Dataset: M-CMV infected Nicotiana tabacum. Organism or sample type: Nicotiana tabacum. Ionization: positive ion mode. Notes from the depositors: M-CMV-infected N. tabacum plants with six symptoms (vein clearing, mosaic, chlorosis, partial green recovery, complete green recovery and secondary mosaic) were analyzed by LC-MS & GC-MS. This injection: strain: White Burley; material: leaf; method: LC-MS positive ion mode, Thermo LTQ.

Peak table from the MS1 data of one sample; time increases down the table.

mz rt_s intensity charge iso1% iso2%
239.1 150 1.5e4 - - -
308.2 150 2.6e4 - - -
272.3 150 2.3e4 - - -
82.3 150 1.6e4 - - -
126.1 150 1.5e4 - - -
194.1 151 2.7e4 - - -
121.1 151 1.3e4 - - -
303.1 151 2.9e4 - - -
262.2 151 2.1e4 - - -
416.4 151 1.9e4 1 42 -
406.1 151 1.7e4 - - -
330.3 151 1.7e4 - - -
350.4 151 1.3e4 - - -
263.3 151 1.3e4 - - -
145.9 151 6.9e4 - - -
392.1 151 6.0e4 1 25 -
136.1 151 5.7e4 - - -
145.1 151 4.4e4 - - -
201.0 151 4.1e4 - - -
276.0 151 3.5e4 - - -
604.8 151 3.3e4 - - -
604.0 151 2.7e4 - - -
147.1 151 2.3e4 - - -
173.1 151 2.1e4 - - -
242.2 151 1.7e4 - - -
249.1 151 1.5e4 - - -
496.5 152 6.0e4 - - -
356.2 152 3.3e4 - - -
497.5 152 3.2e4 1 27 -
285.2 152 1.7e4 - - -
403.2 152 1.5e4 - - -
353.2 152 1.5e4 - - -
400.5 152 2.2e4 - - -
328.3 153 1.5e4 - - -
405.4 153 2.8e4 - - -
426.0 154 2.6e4 - - -
230.1 154 2.6e4 - - -
245.3 154 2.2e4 - - -
125.0 154 1.3e4 - - -
232.1 154 4.2e4 - - -
127.1 154 2.1e4 - - -
366.3 154 1.8e4 - - -
359.4 155 3.4e4 - - -
344.1 155 1.6e4 - - -
156.2 155 1.4e4 - - -
433.3 155 1.4e4 - - -
343.3 155 1.3e4 - - -
252.1 156 4.6e4 - - -
263.3 156 3.8e4 - - -
294.2 156 2.9e4 - - -
213.1 156 2.8e4 - - -
86.2 156 2.1e4 - - -
143.1 156 2.1e4 - - -
250.1 156 1.6e4 - - -
348.1 156 1.3e4 - - -
219.1 157 5.8e4 - - -
251.1 157 3.0e4 - - -
257.1 157 2.6e4 - - -
303.3 157 2.3e4 - - -
160.1 157 1.9e4 - - -
179.1 157 4.1e4 - - -
227.1 157 3.4e4 - - -
258.2 157 2.2e4 - - -
229.1 157 2.2e4 - - -
403.5 157 6.0e4 - - -
461.4 157 1.9e4 1 29 -
240.3 158 2.9e4 - - -
289.2 158 2.8e4 - - -
98.9 158 2.4e4 - - -
290.4 158 2.2e4 - - -
450.2 158 1.8e4 - - -
525.8 158 1.7e4 - - -
270.3 158 1.6e4 - - -
248.2 158 1.5e4 - - -
268.3 158 1.4e4 - - -
416.4 158 1.4e4 - - -
306.2 158 1.3e4 - - -
220.1 158 6.6e4 - - -
338.0 158 6.3e4 1 20 -
335.9 158 5.3e4 - - -
300.1 158 4.2e4 - - -
401.1 158 3.6e4 1 40 -
225.1 158 3.4e4 - - -
387.3 158 2.9e4 - - -
558.1 158 2.6e4 - - -
427.2 158 2.5e4 - - -
469.2 158 2.2e4 1 36 -
428.2 158 2.0e4 - - -
582.1 158 1.8e4 - - -
275.4 158 1.7e4 - - -
421.3 158 1.6e4 - - -
459.2 158 1.6e4 - - -
412.0 158 1.5e4 - - -
386.5 158 1.5e4 - - -
579.1 158 1.5e4 - - -
578.3 158 1.5e4 - - -
437.7 158 1.4e4 - - -
576.1 158 1.4e4 - - -
254.1 159 6.4e4 - - -
265.3 159 4.5e4 - - -
432.8 159 3.5e4 - - -
440.3 159 2.6e4 - - -
556.6 159 2.2e4 - - -
558.9 159 1.9e4 - - -
420.5 159 1.5e4 - - -
565.0 159 1.4e4 - - -
580.0 159 1.3e4 - - -
323.6 159 1.3e4 - - -
429.3 159 1.3e4 - - -
434.1 159 5.9e4 - - -
374.3 159 5.6e4 - - -
513.1 159 1.8e4 - - -
577.6 159 1.7e4 - - -
512.3 159 1.4e4 - - -
386.9 159 7.3e4 - - -
574.1 159 6.7e4 - - -
352.2 159 4.4e4 - - -
167.1 159 3.6e4 - - -
407.2 159 3.3e4 - - -
590.1 159 3.1e4 - - -
453.9 159 3.0e4 1 46 -
594.1 159 2.1e4 - - -
364.0 159 2.0e4 - - -
457.9 159 1.7e4 - - -
351.4 159 1.6e4 - - -
574.9 160 6.1e4 - - -
607.1 160 5.9e4 1 55 -
216.9 160 5.7e4 - - -
439.3 160 5.6e4 - - -
628.3 160 4.7e4 1 43 13
383.6 160 4.6e4 - - -
216.2 160 4.2e4 - - -
413.2 160 4.1e4 - - -
457.0 160 2.7e4 - - -
621.2 160 2.3e4 - - -
775.0 160 2.0e4 - - -
318.3 160 2.0e4 - - -
612.2 160 1.8e4 - - -
82.2 160 1.8e4 - - -
627.3 160 1.3e4 - - -
110.1 160 1.3e4 - - -
528.0 160 1.3e4 - - -
609.2 160 5.6e4 1 43 -
183.2 160 5.2e4 - - -
596.7 160 4.7e4 - - -
458.3 160 3.0e4 - - -
453.6 160 2.5e4 - - -
422.2 160 2.5e4 - - -
611.3 160 2.4e4 - - -
433.3 160 2.2e4 - - -
319.1 160 2.2e4 - - -
423.3 160 2.1e4 1 41 -
243.3 160 2.0e4 - - -
452.8 160 1.8e4 - - -
382.3 160 1.8e4 - - -
613.1 160 1.4e4 - - -
417.4 160 1.3e4 - - -
791.5 160 1.3e4 - - -
479.5 160 1.3e4 - - -
373.3 161 3.8e4 - - -
302.2 161 3.3e4 - - -
483.9 161 3.1e4 - - -
595.5 161 2.7e4 - - -
272.2 161 2.5e4 - - -
456.1 161 1.5e4 - - -
288.2 161 3.0e4 - - -
316.2 161 2.8e4 - - -
501.2 161 2.0e4 - - -
266.2 161 1.7e4 - - -
297.2 161 1.5e4 - - -
474.9 161 1.3e4 - - -
150.1 161 6.2e4 - - -
363.3 161 2.7e4 - - -
493.5 161 1.6e4 1 43 -
536.0 161 1.3e4 - - -
174.1 162 4.8e4 - - -
191.1 162 3.6e4 - - -
172.1 162 1.7e4 - - -
401.8 162 1.4e4 - - -
175.1 162 1.4e4 - - -
192.1 162 1.8e4 - - -
707.4 162 1.6e4 - - -
473.2 162 1.5e4 - - -
211.1 162 1.4e4 - - -
276.1 162 1.3e4 - - -
85.0 163 3.1e4 - - -
484.1 163 2.7e4 - - -
148.0 163 2.4e4 - - -
92.2 163 2.1e4 - - -
453.4 163 1.8e4 - - -
567.5 163 1.8e4 - - -
160.2 163 1.6e4 - - -
213.0 163 1.5e4 - - -
228.1 163 1.3e4 - - -
334.3 163 5.4e4 1 22 -
152.1 163 2.9e4 - - -
336.3 163 2.0e4 - - -
158.1 163 1.7e4 - - -
448.2 163 1.5e4 1 44 -
125.0 163 1.4e4 - - -
